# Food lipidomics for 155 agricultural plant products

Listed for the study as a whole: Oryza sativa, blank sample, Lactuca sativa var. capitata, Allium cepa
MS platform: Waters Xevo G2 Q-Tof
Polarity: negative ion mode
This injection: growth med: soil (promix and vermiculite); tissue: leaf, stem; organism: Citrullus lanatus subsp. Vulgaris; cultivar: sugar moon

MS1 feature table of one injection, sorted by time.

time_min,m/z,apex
10.31,134.8946,2.2e2
10.31,134.0354,2.0e2
10.31,197.8101,6.9e2
10.31,951.5197,3.7e2
10.31,672.4793,2.6e2
10.31,257.8155,2.0e2
10.32,691.4227,3.3e2
10.32,694.4524,2.6e2
10.32,189.8622,2.3e2
10.33,187.9427,7.0e2
10.34,221.8419,3.1e2
10.34,195.8120,7.2e2
10.34,142.8840,3.0e2
10.34,122.0340,1.9e2
10.35,123.0539,4.6e2
10.35,106.0404,2.1e2
10.36,672.4605,6.6e2
10.36,322.7154,4.5e2
10.37,754.4323,2.5e2
10.37,115.9198,1.9e2
10.37,146.9655,6.4e2
10.37,691.4533,2.4e2
10.38,937.5351,5.6e2
10.38,144.8815,3.7e2
10.38,139.0090,2.4e2
10.38,324.7108,2.0e2
10.39,951.5221,3.3e2
10.39,692.4401,3.1e2
10.39,159.9789,2.8e2
10.39,219.8456,7.0e2
10.39,101.9339,2.0e2
10.40,937.5225,3.6e2
10.40,691.4438,2.8e2
10.41,697.4860,2.5e2
10.41,756.4438,2.1e2
10.41,204.9329,2.7e2
10.42,146.9673,4.2e2
10.42,124.0514,2.5e2
10.42,219.8485,2.5e2
10.42,138.0211,2.3e2
10.42,693.4514,6.5e2
10.42,148.0507,4.3e2
10.43,299.2022,6.7e2
10.43,221.8460,4.3e2
10.43,142.8820,3.7e2
10.43,672.4746,2.6e2
10.43,136.0527,1.9e2
10.43,669.4462,6.3e2
10.45,938.5271,3.8e2
10.45,106.0418,3.0e2
10.45,139.0118,2.3e2
10.45,695.4633,4.6e2
10.46,197.8102,6.0e2
10.46,257.8192,2.7e2
10.47,299.2008,6.3e2
10.47,199.8033,3.9e2
10.47,691.4305,4.1e2
10.47,485.2915,3.9e2
10.47,160.8909,2.1e2
10.47,320.7170,4.3e2
10.47,344.1944,1.9e2
10.47,162.8971,1.9e2
10.48,324.7167,2.1e2
10.48,187.9454,3.4e2
10.48,121.0387,2.0e2
10.48,124.0523,2.0e2
10.48,136.0473,1.9e2
10.49,123.0559,3.0e2
10.49,697.4900,2.2e2
10.49,199.8089,4.0e2
10.50,671.4615,5.0e2
10.50,940.5316,2.6e2
10.51,322.7130,4.3e2
10.51,255.8253,2.0e2
10.51,938.5288,6.4e2
10.51,219.8445,4.2e2
10.51,952.5114,4.1e2
10.52,197.8126,4.9e2
10.52,134.0365,4.4e2
10.52,157.9306,2.3e2
10.53,695.4642,2.9e2
10.53,142.8815,2.8e2
10.53,319.2238,1.9e2
10.54,693.4560,5.6e2
10.54,127.0517,1.9e2
10.55,137.0352,2.0e2
10.55,299.1998,6.9e2
10.55,672.4659,4.2e2
10.55,219.8483,4.0e2
10.55,694.4555,2.7e2
10.56,938.5469,3.2e2
10.56,187.9425,4.8e2
10.56,136.0486,2.3e2
10.57,159.9735,2.6e2
10.57,320.7206,2.9e2
10.58,937.5389,5.3e2
10.58,119.9502,3.1e2
10.58,148.0508,2.4e2
10.58,324.7160,2.1e2
10.58,694.4587,2.0e2
10.58,318.7165,1.9e2
10.59,669.4519,7.3e2
10.59,146.9685,3.4e2
10.59,136.0557,3.9e2
10.59,121.0387,1.9e2
10.61,299.2010,6.8e2
10.61,124.0552,2.4e2
10.62,137.0345,3.7e2
10.62,754.4413,1.9e2
10.63,134.8991,3.3e2
10.63,320.7197,4.1e2
10.63,695.4720,3.4e2
10.63,257.8204,2.7e2
10.64,138.0203,1.9e2
10.64,142.8812,3.3e2
10.64,231.9355,2.0e2
10.65,199.8028,5.0e2
10.65,322.7137,4.3e2
10.65,106.0404,2.4e2
10.65,144.8832,3.8e2
10.65,318.7205,2.2e2
10.66,951.5018,5.9e2
10.66,756.4405,2.9e2
10.66,221.8453,3.7e2
10.66,142.8847,3.3e2
10.67,299.2001,6.0e2
10.67,322.7095,3.9e2
10.67,243.9032,3.0e2
10.67,672.4687,2.6e2
10.67,693.4489,5.0e2
10.67,123.0549,2.2e2
10.69,153.0675,2.0e2
10.69,300.2037,2.0e2
10.69,123.0592,2.4e2
10.70,199.8083,3.2e2
10.70,127.0526,2.0e2
10.70,733.4426,1.9e2
10.70,697.4766,3.1e2
10.70,756.4411,2.2e2
10.70,136.0530,2.0e2
10.71,430.6287,2.5e2
10.71,671.4706,4.8e2
10.72,159.8939,1.9e2
10.72,951.5259,4.5e2
10.72,691.4301,4.4e2
10.72,255.8192,2.7e2
10.73,694.4306,2.0e2
10.74,695.4629,5.4e2
10.74,124.0535,2.2e2
10.74,952.5268,2.0e2
10.74,146.9661,4.8e2
10.74,320.7231,3.3e2
10.74,238.8676,2.3e2
10.74,243.8951,1.9e2
10.74,221.8454,2.9e2
10.75,299.2026,5.9e2
10.75,697.4920,5.0e2
10.75,142.8803,3.5e2
10.75,123.0550,3.1e2
10.76,187.9441,2.3e2
10.76,134.0333,2.6e2
10.77,219.8426,2.2e2
10.77,954.5068,3.2e2
10.77,300.1987,1.9e2
10.77,106.0392,3.5e2
10.77,297.8747,2.0e2
10.78,146.9685,3.3e2
10.78,671.4721,3.3e2
10.79,320.7139,3.5e2
10.79,106.0430,2.5e2
10.79,951.5123,5.0e2
10.79,255.8207,3.0e2
10.79,955.5276,2.7e2
10.79,255.8241,3.9e2
10.80,819.5267,6.2e2
10.80,953.5075,2.9e2
10.81,322.7089,2.6e2
10.82,320.7173,5.0e2
10.82,136.0491,2.0e2
10.83,322.7183,5.0e2
10.83,300.2095,2.8e2
10.84,695.4661,4.0e2
10.84,692.4393,3.4e2
10.85,124.0511,1.9e2
10.86,101.9333,2.4e2
10.87,148.0495,2.2e2
10.87,199.8068,4.1e2
10.87,243.8978,2.0e2
10.88,182.8377,3.6e2
10.88,134.0366,2.2e2
10.89,320.7140,2.8e2
10.89,430.6313,2.0e2
10.90,257.8162,4.6e2
10.91,121.0365,2.5e2
10.91,142.0387,2.4e2
10.91,695.4710,2.2e2
10.91,123.0588,3.1e2
10.91,732.4524,1.9e2
10.92,937.5308,4.6e2
10.92,138.0198,2.0e2
